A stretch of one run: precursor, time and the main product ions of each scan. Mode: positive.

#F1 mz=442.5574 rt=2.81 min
[93.0454:100]
[110.0703:999]
[111.0720:186]
[115.0478:106]
[120.0798:103]
[129.1020:289]
[130.0859:191]
[136.0717:154]
[141.1010:120]
[143.1140:106]
[145.0602:104]
[147.1103:110]
[157.1300:104]
[159.0859:151]
[167.0878:112]
[168.0939:123]
[197.1634:146]
[200.1440:110]
[201.1217:215]
[212.1213:133]
[225.0930:242]
[226.1175:104]
[246.1801:108]
[257.1375:148]
[285.1313:331]
[286.1436:134]
[338.1841:120]
[400.1577:173]

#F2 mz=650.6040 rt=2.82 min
[110.0719:151]
[120.0794:181]
[129.0654:133]
[129.1008:999]
[147.0758:160]
[152.0554:338]
[155.0797:166]
[173.1292:148]
[181.1056:173]
[183.1514:197]
[184.1508:134]
[187.1436:139]
[195.0813:179]
[208.1051:187]
[212.1004:325]
[248.1687:145]
[250.1169:190]
[258.1487:173]
[341.1734:163]
[387.1859:146]
[407.2363:137]
[411.1953:173]
[442.2230:179]
[499.7790:176]
[521.2076:172]
[525.2775:145]
[528.7585:146]
[533.2455:136]

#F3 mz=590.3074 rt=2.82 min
[102.0514:244]
[110.0701:506]
[126.0548:240]
[129.1013:999]
[130.1026:327]
[140.0714:253]
[145.0991:238]
[147.1134:295]
[183.1487:266]
[195.1143:240]
[201.0833:325]
[203.1034:340]
[211.1413:368]
[215.1365:306]
[226.1530:249]
[231.0970:276]
[240.1292:366]
[244.0940:274]
[244.1685:244]
[258.1415:280]
[313.1846:315]
[345.1824:291]
[359.1950:291]
[372.1724:374]
[386.1960:425]
[387.1847:253]
[436.2436:238]
[480.2392:349]

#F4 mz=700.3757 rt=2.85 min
[110.0706:221]
[129.1007:999]
[130.1045:119]
[151.0858:143]
[183.1480:198]
[200.1013:164]
[201.0862:164]
[202.0910:178]
[203.1002:123]
[211.1435:166]
[218.1103:233]
[225.1626:121]
[239.1462:121]
[240.1330:360]
[242.1864:123]
[244.0960:172]
[258.1450:132]
[308.1570:135]
[312.1757:151]
[313.1879:122]
[315.1748:125]
[325.1779:123]
[480.2568:115]
[592.3199:137]
[622.0217:152]
[644.0045:112]
[652.3530:123]
[656.3600:123]

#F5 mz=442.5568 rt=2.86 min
[93.0448:85]
[110.0709:999]
[111.0738:102]
[120.0803:130]
[121.0842:125]
[129.1010:203]
[130.0868:140]
[136.0783:117]
[147.1129:244]
[159.0778:95]
[183.1090:94]
[195.0859:96]
[200.1020:104]
[201.1214:107]
[212.1179:111]
[225.0995:81]
[237.1370:111]
[257.1395:213]
[258.1412:84]
[282.1182:83]
[285.1357:153]
[286.1373:88]
[355.1750:152]
[369.1642:92]
[397.6773:95]
[398.1751:80]
[400.1607:115]
[432.2000:98]

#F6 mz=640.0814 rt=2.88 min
[110.0722:170]
[129.0656:172]
[129.1013:999]
[130.1003:230]
[152.0558:180]
[157.0969:182]
[167.1175:134]
[185.0556:138]
[185.1254:149]
[188.1442:154]
[198.1230:205]
[201.0855:241]
[211.1411:140]
[212.1399:156]
[217.0848:184]
[218.1115:139]
[222.1239:307]
[231.0956:197]
[240.1359:254]
[241.0826:141]
[257.1585:139]
[258.1062:150]
[308.1632:169]
[341.1774:196]
[346.2051:150]
[571.3090:146]
[588.2953:134]
[602.0195:232]

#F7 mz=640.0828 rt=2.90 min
[129.1021:999]
[175.1192:162]
[183.1492:270]
[185.0899:174]
[187.1430:140]
[195.0804:159]
[195.1102:187]
[200.1028:183]
[201.0862:245]
[203.1014:125]
[211.1459:210]
[212.1381:178]
[215.1378:136]
[216.1348:123]
[218.1109:171]
[219.0786:151]
[222.1203:157]
[231.0976:226]
[240.0971:184]
[240.1308:261]
[258.1086:160]
[258.1417:121]
[368.1919:122]
[424.2158:152]
[442.2251:139]
[480.2377:135]
[543.2689:160]
[602.0209:140]

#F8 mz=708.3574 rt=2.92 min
[106.0492:152]
[129.1015:999]
[155.0821:102]
[157.0975:119]
[183.1483:160]
[185.1289:103]
[187.0710:110]
[195.0758:141]
[195.1118:132]
[211.1425:175]
[213.0856:113]
[216.1330:144]
[217.0806:192]
[230.1114:140]
[231.0960:149]
[240.0974:150]
[240.1327:339]
[258.1086:134]
[258.1418:101]
[274.0997:110]
[313.1849:242]
[442.2281:175]
[471.7369:144]
[480.2401:111]
[528.7689:107]
[571.3112:217]
[585.3104:130]
[619.3014:110]

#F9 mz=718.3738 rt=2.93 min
[102.0531:269]
[129.1024:448]
[141.1017:279]
[155.0804:277]
[169.0959:423]
[213.0852:756]
[231.0953:470]
[240.1384:225]
[241.0794:560]
[259.0900:371]
[266.1455:225]
[298.1384:330]
[324.1185:348]
[342.1273:999]
[343.1286:681]
[355.1602:287]
[360.1375:404]
[399.1877:298]
[413.1655:385]
[414.1655:252]
[431.1735:304]
[443.2918:277]
[452.2076:274]
[492.2940:221]
[530.3308:236]
[553.2537:287]
[553.2877:283]
[571.2603:216]

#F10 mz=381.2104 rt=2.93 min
[99.0918:249]
[110.0732:218]
[111.0757:175]
[113.1010:234]
[120.0817:207]
[129.1011:999]
[130.0559:209]
[132.0802:211]
[136.0743:623]
[140.0886:213]
[159.0916:547]
[170.0592:239]
[171.1082:226]
[175.1170:199]
[178.0799:184]
[189.1109:192]
[201.1210:281]
[208.1215:177]
[215.1454:226]
[223.1045:412]
[224.1077:245]
[244.1662:184]
[245.9348:186]
[254.1920:177]
[258.1466:222]
[311.1748:234]
[331.2151:196]
[377.1797:184]

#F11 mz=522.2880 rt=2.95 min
[110.0715:203]
[120.0798:173]
[129.1012:523]
[130.0497:185]
[136.0729:184]
[141.1022:155]
[157.0983:169]
[167.0819:135]
[169.0971:227]
[173.1276:130]
[185.0905:374]
[185.1643:999]
[186.1234:166]
[186.1673:136]
[187.1050:199]
[199.1041:153]
[201.1216:298]
[209.0954:176]
[213.1592:498]
[223.1277:132]
[226.1134:255]
[238.1165:151]
[244.1266:350]
[284.1229:297]
[372.6966:531]
[373.1892:130]
[412.2174:166]
[461.2631:131]

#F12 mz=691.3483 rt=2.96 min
[110.0713:214]
[129.1009:292]
[130.0493:195]
[141.1003:419]
[169.0958:771]
[185.0898:260]
[195.0778:369]
[212.1400:154]
[213.0868:407]
[240.1329:999]
[241.0796:521]
[241.1354:207]
[259.0917:416]
[283.1742:153]
[311.1707:229]
[337.1847:178]
[342.1290:784]
[360.1383:286]
[408.2214:318]
[413.1656:424]
[451.2633:169]
[471.3243:245]
[479.2571:461]
[499.8027:161]
[540.0063:149]
[622.0209:166]
[688.3715:159]
[691.3493:521]

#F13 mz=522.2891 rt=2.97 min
[110.0716:106]
[120.0812:89]
[129.1022:425]
[136.0776:138]
[139.0881:133]
[141.1008:247]
[157.0949:263]
[167.0817:143]
[169.0943:111]
[185.0907:256]
[185.1635:999]
[186.1666:170]
[201.0848:95]
[212.1400:95]
[213.1581:689]
[226.1188:226]
[238.1180:94]
[244.1293:278]
[256.1282:278]
[284.1232:259]
[285.1229:110]
[300.1924:140]
[315.1658:100]
[323.1613:138]
[371.1568:136]
[372.6975:242]
[412.2187:194]
[416.2103:146]

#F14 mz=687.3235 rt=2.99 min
[110.0702:169]
[111.0728:81]
[127.0879:77]
[159.0854:76]
[164.0826:72]
[166.0597:132]
[181.1069:313]
[183.1534:76]
[185.0915:80]
[192.0768:171]
[209.1029:999]
[210.1076:129]
[213.0878:92]
[240.1337:160]
[241.0827:100]
[258.1041:88]
[280.1381:245]
[304.1586:78]
[321.1628:75]
[342.1310:199]
[360.1461:80]
[408.2220:83]
[458.2102:75]
[540.0039:93]
[601.2685:101]
[602.0239:129]
[685.4077:73]
[687.3220:239]

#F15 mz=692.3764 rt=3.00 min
[102.0533:107]
[112.0369:95]
[129.1015:188]
[141.1027:413]
[169.0964:856]
[170.0988:127]
[195.0757:121]
[213.0862:321]
[240.1328:802]
[241.0807:286]
[259.0914:166]
[275.2070:106]
[283.1772:179]
[311.1702:240]
[316.1109:134]
[337.1871:91]
[342.1278:999]
[343.1313:207]
[360.1392:227]
[380.2279:112]
[408.2209:222]
[413.1646:431]
[414.1675:95]
[431.1724:117]
[451.2649:105]
[471.3251:119]
[479.2575:188]
[499.8019:130]

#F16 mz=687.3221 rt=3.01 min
[110.0720:595]
[147.0764:181]
[166.0597:323]
[169.0950:288]
[173.0900:292]
[175.1207:283]
[181.1084:683]
[182.1087:153]
[192.0752:514]
[201.1230:156]
[203.1031:155]
[209.1037:999]
[213.1176:153]
[235.1202:221]
[240.1318:180]
[242.1898:204]
[262.1287:170]
[269.1251:158]
[280.1385:294]
[281.1446:171]
[284.1575:263]
[398.2332:214]
[436.1938:185]
[455.1136:190]
[540.0024:258]
[602.0211:264]
[669.8106:201]
[687.3229:227]

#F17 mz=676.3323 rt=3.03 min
[110.0704:530]
[129.1019:822]
[140.0691:500]
[155.0787:284]
[158.0802:345]
[159.0720:215]
[183.1493:265]
[185.0908:289]
[203.1016:999]
[212.1002:328]
[216.1319:256]
[230.1140:310]
[231.0968:877]
[232.0981:273]
[240.1320:700]
[258.1084:301]
[258.1414:256]
[313.1833:232]
[351.1719:212]
[359.1562:210]
[368.1536:314]
[385.2221:210]
[416.1948:374]
[442.2260:259]
[465.2230:265]
[589.2479:222]
[601.2938:324]
[656.3706:220]

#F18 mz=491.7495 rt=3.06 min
[110.0698:420]
[129.1008:603]
[141.0648:282]
[143.1164:233]
[152.0557:517]
[156.0771:664]
[157.1343:145]
[159.0783:371]
[167.0791:142]
[169.1319:193]
[176.1158:145]
[181.0597:177]
[182.1011:142]
[186.0837:201]
[187.0706:999]
[212.1016:183]
[213.0890:153]
[215.1369:355]
[216.0970:274]
[227.1112:620]
[228.1188:150]
[230.1142:200]
[240.1316:263]
[258.1082:301]
[269.1226:142]
[287.1339:271]
[311.1711:189]
[386.2008:142]

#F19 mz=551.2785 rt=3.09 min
[102.0568:652]
[110.0715:528]
[120.0785:383]
[129.1019:396]
[130.0505:300]
[136.0765:981]
[158.0945:448]
[169.0952:872]
[175.1179:652]
[183.1115:510]
[187.1058:976]
[197.1273:450]
[201.1198:502]
[215.1030:999]
[216.1050:458]
[217.0807:445]
[226.1620:310]
[232.1366:303]
[244.0908:502]
[245.0760:743]
[303.1957:347]
[315.1274:738]
[328.1562:352]
[344.1401:686]
[345.1436:305]
[345.2216:430]
[355.1724:339]
[416.2593:448]

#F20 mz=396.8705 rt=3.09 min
[103.0524:145]
[110.0706:395]
[115.9598:84]
[120.0802:999]
[129.1010:251]
[130.0856:160]
[136.0746:66]
[147.1128:141]
[155.0853:65]
[156.0991:92]
[166.0572:67]
[167.0897:115]
[169.0964:67]
[179.0916:72]
[183.1119:113]
[195.0868:128]
[197.0995:92]
[198.0914:88]
[201.1218:310]
[223.0775:65]
[225.0970:155]
[229.1565:75]
[246.1779:73]
[259.1096:73]
[264.1116:71]
[282.1167:111]
[353.1519:73]
[369.1446:69]

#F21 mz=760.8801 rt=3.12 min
[141.1019:121]
[169.0966:383]
[195.0740:122]
[213.0859:131]
[240.1321:455]
[241.0812:236]
[259.0947:195]
[298.1366:95]
[311.1692:97]
[316.1106:86]
[324.1164:121]
[337.1891:90]
[342.1281:999]
[343.1355:187]
[360.1392:306]
[408.2232:132]
[413.1640:426]
[414.1656:115]
[431.1757:230]
[444.2415:282]
[445.2448:119]
[479.2593:129]
[541.2983:111]
[545.7972:117]
[546.2952:168]
[612.3301:189]
[683.3643:99]
[739.9627:87]

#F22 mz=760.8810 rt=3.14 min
[141.1011:146]
[169.0962:701]
[195.0773:135]
[213.0862:154]
[231.0955:94]
[240.1344:342]
[241.0794:243]
[241.1381:110]
[259.0914:217]
[311.1682:186]
[316.1110:125]
[337.1859:223]
[342.1276:999]
[343.1332:184]
[360.1377:312]
[361.1430:122]
[408.2212:139]
[413.1644:646]
[431.1748:207]
[432.1859:104]
[444.2438:447]
[445.2448:100]
[479.2588:115]
[545.7993:176]
[546.8033:100]
[612.3350:292]
[613.3410:94]
[683.3658:129]

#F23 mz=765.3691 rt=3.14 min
[110.0704:999]
[164.1145:184]
[169.0959:362]
[181.1162:258]
[209.1034:580]
[240.1343:278]
[248.1089:200]
[266.1223:282]
[298.1407:184]
[337.1972:611]
[342.1295:253]
[365.1917:566]
[366.1974:249]
[380.2277:185]
[408.2283:269]
[413.1613:195]
[431.1725:170]
[436.2250:690]
[493.2524:177]
[602.0181:187]
[612.3284:177]
[622.2897:180]
[651.8071:386]
[652.3056:256]
[745.3867:184]
[746.3737:228]
[756.3649:188]
[765.3702:691]

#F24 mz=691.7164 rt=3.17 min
[102.0548:151]
[112.0387:116]
[129.1014:223]
[141.1012:326]
[167.0813:117]
[169.0963:592]
[195.0761:161]
[199.0702:158]
[213.0851:371]
[240.1333:980]
[241.0817:373]
[241.1357:126]
[259.0909:189]
[275.2062:151]
[283.1746:219]
[311.1706:422]
[324.1172:195]
[337.1851:118]
[342.1282:999]
[343.1319:225]
[360.1401:167]
[413.1647:316]
[471.3246:209]
[479.2553:190]
[523.2835:210]
[546.8401:154]
[550.2962:138]
[622.3511:165]

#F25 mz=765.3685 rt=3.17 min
[110.0707:942]
[164.1179:83]
[175.1181:296]
[181.1076:276]
[201.0829:73]
[209.1013:294]
[248.1128:109]
[249.1346:113]
[258.1072:85]
[266.1234:149]
[294.1184:83]
[320.1750:75]
[337.1632:157]
[337.1965:454]
[338.1993:98]
[365.1928:475]
[366.1941:132]
[408.2332:330]
[436.2290:464]
[437.2289:107]
[488.2754:219]
[493.2505:89]
[622.2914:119]
[651.8046:210]
[652.3065:138]
[652.8044:80]
[745.3821:165]
[765.3669:999]

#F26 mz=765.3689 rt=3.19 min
[110.0700:999]
[136.0849:79]
[138.0650:124]
[175.1177:234]
[181.1071:247]
[192.0771:93]
[209.1030:276]
[238.1306:81]
[248.1120:114]
[249.1323:84]
[266.1229:132]
[269.1253:86]
[337.1584:151]
[337.1976:530]
[338.2027:150]
[365.1924:492]
[408.2342:221]
[417.2386:80]
[436.2277:367]
[488.2817:100]
[493.2477:77]
[622.2911:97]
[651.8079:257]
[652.3063:287]
[687.3207:129]
[715.8328:100]
[745.3792:107]
[765.3700:791]

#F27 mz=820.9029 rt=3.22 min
[141.1035:100]
[169.0964:233]
[185.0903:100]
[213.0868:216]
[241.0788:434]
[259.0930:225]
[298.1397:281]
[316.1150:110]
[324.1165:118]
[326.1658:167]
[332.1432:148]
[342.1288:999]
[343.1307:164]
[360.1385:368]
[361.1416:183]
[413.1662:655]
[414.1661:166]
[415.1699:130]
[431.1771:190]
[452.2166:142]
[454.2641:103]
[470.2211:169]
[472.2756:428]
[473.2690:181]
[605.8181:219]
[640.3633:366]
[641.8421:122]
[741.4038:143]

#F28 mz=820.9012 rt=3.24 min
[169.0931:163]
[189.0893:84]
[213.0855:257]
[231.1026:103]
[241.0807:191]
[258.1441:104]
[259.0933:105]
[270.1418:111]
[298.1426:242]
[316.1115:130]
[324.1188:86]
[342.1271:999]
[343.1335:199]
[360.1392:235]
[361.1391:97]
[399.1835:81]
[413.1656:584]
[414.1700:132]
[431.1696:112]
[470.2211:103]
[472.2764:258]
[473.2783:89]
[553.2515:87]
[571.2673:161]
[604.3319:86]
[605.8150:232]
[640.3649:217]
[641.3627:189]

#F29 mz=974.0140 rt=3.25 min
[102.0536:230]
[129.1027:162]
[147.1143:201]
[169.0948:227]
[170.0975:178]
[213.0870:166]
[240.1336:523]
[241.0796:245]
[259.0901:254]
[316.1135:160]
[332.1414:172]
[342.1280:680]
[343.2322:177]
[360.1405:591]
[412.2190:201]
[413.1636:999]
[414.1678:379]
[431.1755:426]
[432.1899:201]
[479.2641:190]
[599.2587:257]
[600.2638:171]
[638.8675:254]
[639.3591:183]
[670.3002:189]
[758.4301:295]
[758.9159:345]
[974.0112:272]

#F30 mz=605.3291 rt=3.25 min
[110.0715:301]
[129.1021:999]
[141.0647:205]
[155.0833:202]
[156.0759:881]
[171.0767:205]
[171.1106:220]
[173.1265:186]
[183.1499:243]
[186.1225:265]
[197.1559:170]
[199.0696:174]
[209.1056:186]
[227.1120:876]
[230.1508:167]
[241.0801:167]
[257.0778:187]
[258.1104:290]
[287.1350:224]
[326.1812:189]
[341.1805:195]
[357.1818:202]
[400.2247:225]
[448.2646:174]
[485.2780:284]
[596.8140:176]
[598.3478:220]
[605.3338:281]

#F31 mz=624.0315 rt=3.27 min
[477.9881:47]
[540.0054:109]
[558.0157:32]
[622.0292:999]

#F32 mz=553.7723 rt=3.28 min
[102.0536:544]
[104.0544:150]
[114.0544:257]
[129.1017:999]
[130.0837:157]
[130.1008:204]
[136.0763:230]
[143.1154:184]
[147.1125:253]
[155.0815:157]
[159.0763:203]
[171.0742:153]
[171.1120:216]
[185.0905:265]
[187.0702:256]
[189.0851:195]
[213.0905:209]
[227.0666:197]
[230.1492:549]
[243.0978:295]
[245.0754:562]
[255.1490:152]
[260.1973:241]
[284.1278:180]
[341.1765:196]
[358.1206:184]
[376.1180:158]
[489.3384:194]

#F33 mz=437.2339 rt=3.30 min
[110.0699:146]
[115.0863:44]
[120.0802:108]
[127.0836:43]
[129.1029:246]
[130.0852:92]
[136.0754:115]
[137.0740:44]
[138.0563:45]
[139.0830:47]
[147.0810:49]
[157.0964:89]
[159.0905:80]
[165.0564:47]
[169.0992:63]
[171.1122:59]
[173.0579:49]
[173.1287:51]
[175.1169:77]
[181.0990:76]
[183.1129:66]
[185.0915:43]
[187.1020:49]
[199.1066:141]
[201.1219:59]
[227.1035:63]
[272.1694:54]
[437.2337:999]

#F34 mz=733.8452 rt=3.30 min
[129.1004:104]
[130.0860:85]
[147.1132:97]
[159.0813:63]
[171.1115:69]
[187.0690:92]
[197.1265:91]
[215.1344:125]
[227.0653:486]
[245.0764:189]
[248.1571:89]
[258.1066:68]
[259.1080:65]
[283.1566:73]
[286.1026:106]
[288.1184:159]
[294.1897:71]
[316.1118:999]
[317.1142:139]
[331.2099:63]
[341.1436:62]
[345.1389:79]
[349.2063:177]
[359.1545:63]
[369.1408:67]
[387.1502:430]
[388.1530:93]
[486.2205:141]

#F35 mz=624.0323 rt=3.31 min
[477.9879:41]
[540.0049:104]
[558.0149:44]
[622.0292:999]

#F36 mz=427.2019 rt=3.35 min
[104.0524:557]
[110.0703:612]
[114.0962:382]
[120.0794:972]
[129.1012:860]
[130.0963:402]
[146.0610:422]
[154.0616:288]
[156.0739:429]
[158.0913:420]
[169.0992:275]
[171.0754:295]
[173.0900:304]
[175.1191:999]
[184.1033:290]
[187.1090:295]
[197.1292:279]
[209.0998:353]
[212.1355:315]
[221.1360:275]
[227.1070:313]
[229.1520:362]
[235.1090:588]
[268.1522:279]
[283.1646:541]
[352.1948:293]
[373.2178:447]
[427.2029:315]

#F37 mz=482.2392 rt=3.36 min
[102.0537:322]
[110.0701:762]
[115.0837:237]
[120.0830:679]
[129.1013:999]
[136.0772:460]
[157.0952:211]
[158.0894:312]
[159.0902:351]
[171.1127:348]
[173.0913:247]
[173.1285:226]
[175.1187:316]
[181.0621:230]
[182.0885:191]
[183.1480:213]
[184.0673:200]
[185.0935:203]
[186.0865:245]
[187.1038:306]
[197.1293:234]
[217.0824:232]
[225.1179:206]
[227.1001:280]
[240.1032:239]
[245.0776:198]
[325.1870:214]
[438.2707:226]

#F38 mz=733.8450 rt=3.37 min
[129.1022:51]
[147.1136:58]
[159.0751:51]
[187.0707:85]
[217.0819:57]
[227.0662:416]
[228.0682:61]
[245.0762:292]
[246.0800:55]
[248.1600:87]
[258.1107:76]
[286.1031:60]
[288.1175:268]
[289.1204:50]
[298.1013:50]
[304.1117:61]
[316.1139:999]
[317.1171:159]
[349.2065:232]
[355.1226:44]
[369.1425:56]
[387.1502:616]
[388.1520:129]
[389.1529:53]
[462.2871:50]
[486.2191:71]
[502.1787:41]
[520.1887:44]

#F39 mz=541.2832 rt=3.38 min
[110.0702:360]
[120.0803:173]
[129.1011:260]
[136.0737:173]
[143.1164:517]
[144.1222:124]
[155.0810:140]
[156.0762:902]
[159.0764:273]
[171.1123:556]
[185.1273:129]
[186.0884:112]
[187.0709:390]
[197.1256:123]
[201.1220:108]
[213.0874:155]
[215.1368:131]
[216.0975:386]
[227.1124:778]
[228.1142:155]
[258.1071:183]
[269.1210:117]
[286.1390:999]
[287.1335:482]
[288.1327:127]
[326.1820:193]
[357.1754:136]
[400.2177:209]

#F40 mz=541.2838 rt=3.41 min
[110.0714:410]
[120.0810:280]
[129.1018:777]
[130.1111:221]
[136.0750:193]
[143.1171:743]
[155.0811:370]
[156.0078:229]
[156.0766:999]
[159.0762:208]
[169.1318:187]
[171.1128:626]
[185.0919:267]
[187.0705:703]
[201.1207:303]
[209.1006:225]
[213.0909:250]
[215.1406:241]
[216.0983:282]
[226.1519:260]
[227.1118:550]
[269.1243:264]
[286.1429:408]
[287.1326:335]
[311.1713:305]
[326.1801:305]
[329.1785:324]
[357.1741:284]

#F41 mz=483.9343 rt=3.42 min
[110.0705:954]
[120.0815:266]
[129.1015:652]
[141.0652:164]
[156.0761:607]
[157.0957:203]
[158.0924:132]
[171.1123:302]
[171.1486:999]
[186.0862:440]
[186.1218:141]
[199.1441:326]
[200.1418:118]
[209.1030:245]
[228.1332:590]
[240.1345:139]
[257.1236:325]
[266.1601:518]
[299.1719:144]
[319.1390:350]
[320.1455:119]
[337.1955:143]
[370.2064:117]
[411.2113:187]
[429.2259:116]
[447.2317:170]
[481.2614:226]
[482.2617:132]

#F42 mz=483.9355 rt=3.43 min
[110.0714:609]
[120.0801:276]
[129.1016:404]
[141.0641:151]
[156.0762:707]
[157.0766:108]
[157.0959:193]
[166.0600:89]
[169.0591:109]
[171.1120:181]
[171.1483:999]
[172.1518:128]
[181.1066:125]
[186.0868:346]
[186.1230:123]
[199.1425:219]
[200.1403:120]
[209.1019:276]
[228.1336:418]
[257.1228:163]
[266.1595:287]
[299.1676:124]
[301.1265:91]
[319.1399:231]
[337.1959:91]
[414.2694:121]
[447.2342:92]
[481.2569:176]

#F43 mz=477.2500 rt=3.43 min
[110.0706:435]
[115.0841:230]
[120.0802:475]
[126.0534:185]
[129.1001:999]
[136.0751:679]
[147.1092:188]
[155.1243:187]
[159.0915:314]
[169.0963:195]
[175.1182:187]
[183.1112:244]
[184.1068:187]
[188.0704:290]
[195.1118:220]
[196.0522:198]
[197.1271:389]
[205.0967:269]
[214.1199:198]
[224.1039:203]
[235.1168:300]
[253.0904:190]
[268.1776:203]
[337.1832:203]
[377.0054:203]
[403.1630:220]
[410.2545:217]
[417.2384:290]

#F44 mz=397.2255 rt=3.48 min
[110.0703:144]
[115.9593:102]
[120.0807:999]
[129.1020:436]
[130.0863:319]
[136.0759:91]
[147.1122:420]
[157.0957:78]
[162.0894:82]
[171.1121:307]
[173.1275:200]
[175.1078:132]
[181.0967:395]
[184.1093:79]
[185.0925:222]
[187.1071:92]
[189.1034:78]
[199.1061:264]
[201.1219:108]
[207.1116:394]
[217.1306:97]
[230.1503:204]
[248.1595:687]
[264.1309:93]
[282.1443:213]
[341.1836:94]
[349.2047:289]
[359.1925:123]

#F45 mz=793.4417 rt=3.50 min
[102.0580:169]
[120.0802:383]
[129.1006:440]
[156.0748:179]
[187.1079:178]
[187.1444:174]
[195.1112:166]
[203.1031:148]
[204.0890:146]
[226.1156:178]
[226.1558:169]
[248.1565:161]
[268.1291:179]
[282.1400:221]
[285.0172:231]
[300.1494:141]
[330.1817:188]
[336.2039:143]
[359.1916:201]
[375.1581:163]
[445.2419:166]
[446.2594:949]
[447.2603:312]
[593.3311:178]
[622.0187:151]
[762.0283:148]
[791.4173:193]
[793.4432:999]

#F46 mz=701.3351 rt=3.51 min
[127.0496:271]
[171.0753:564]
[171.1113:265]
[173.0544:356]
[187.0696:330]
[201.1233:314]
[213.0842:583]
[229.0778:324]
[244.1642:999]
[258.1457:347]
[284.1236:617]
[286.1389:616]
[326.0985:259]
[343.1256:388]
[355.1591:440]
[358.2063:257]
[361.1310:253]
[373.1720:425]
[383.1922:335]
[415.2290:518]
[428.2108:263]
[438.1972:264]
[456.2092:372]
[464.7329:365]
[465.2315:266]
[474.2128:260]
[546.2679:534]
[586.2787:253]

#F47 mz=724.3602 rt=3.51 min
[110.0696:271]
[120.0796:422]
[129.1010:867]
[136.0756:307]
[175.1183:185]
[186.1217:378]
[187.1035:175]
[213.0879:186]
[217.0774:209]
[226.1169:183]
[228.1720:178]
[229.1182:243]
[244.1271:350]
[245.0717:206]
[257.1372:185]
[260.1968:283]
[270.1472:201]
[283.1777:999]
[284.1775:209]
[285.0207:177]
[296.1601:177]
[317.2119:315]
[342.1563:185]
[414.2697:570]
[415.2705:265]
[567.2880:186]
[622.0208:218]
[724.3654:792]

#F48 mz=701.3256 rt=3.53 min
[116.0679:246]
[129.0993:311]
[136.0731:337]
[171.0721:556]
[173.0511:288]
[185.0916:285]
[201.1197:332]
[211.0674:235]
[213.0844:482]
[229.0802:235]
[231.1095:234]
[244.1608:959]
[258.1401:390]
[274.0988:233]
[284.1188:999]
[286.1340:429]
[326.0923:336]
[355.1544:473]
[355.1839:259]
[358.2013:294]
[373.1622:264]
[383.1866:473]
[411.1803:234]
[415.2246:631]
[438.1863:256]
[456.2022:500]
[464.7217:717]
[546.2589:591]

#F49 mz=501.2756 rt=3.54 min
[110.0686:210]
[118.0857:316]
[129.0995:999]
[136.0733:233]
[143.1173:286]
[158.0878:419]
[159.0885:240]
[183.1456:361]
[187.0694:376]
[187.1412:520]
[189.1203:436]
[197.1243:233]
[200.1728:387]
[216.0943:441]
[217.0816:220]
[240.1293:257]
[244.1606:247]
[258.1031:645]
[270.1025:212]
[286.1320:288]
[287.1285:243]
[299.2036:260]
[341.1832:372]
[357.1707:223]
[368.2200:449]
[457.2686:217]
[485.2616:419]
[486.2649:211]

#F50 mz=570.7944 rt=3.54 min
[104.0494:38]
[108.0422:91]
[120.0781:39]
[129.0995:364]
[147.1100:57]
[156.0086:999]
[157.0103:100]
[185.0900:33]
[209.0875:31]
[213.0821:92]
[215.1341:55]
[226.1153:71]
[240.1290:53]
[244.1252:37]
[275.2028:42]
[285.0158:766]
[286.0186:124]
[287.0124:302]
[344.1205:34]

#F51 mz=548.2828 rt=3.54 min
[110.0688:711]
[120.0783:265]
[129.0996:999]
[130.0841:275]
[136.0736:263]
[141.0622:218]
[143.1136:401]
[147.1099:285]
[169.1318:225]
[170.0620:283]
[173.1230:601]
[174.1286:281]
[175.1134:420]
[178.1229:261]
[183.1081:303]
[187.1403:305]
[201.1200:729]
[214.1155:265]
[223.1500:243]
[226.1151:411]
[229.1142:536]
[235.1169:296]
[243.1329:236]
[251.1477:325]
[258.1391:241]
[260.1924:238]
[286.1360:278]
[348.1571:226]

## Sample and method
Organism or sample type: Homo sapiens
Instrument: maXis
Run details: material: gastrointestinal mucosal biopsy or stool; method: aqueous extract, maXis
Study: Human dataset
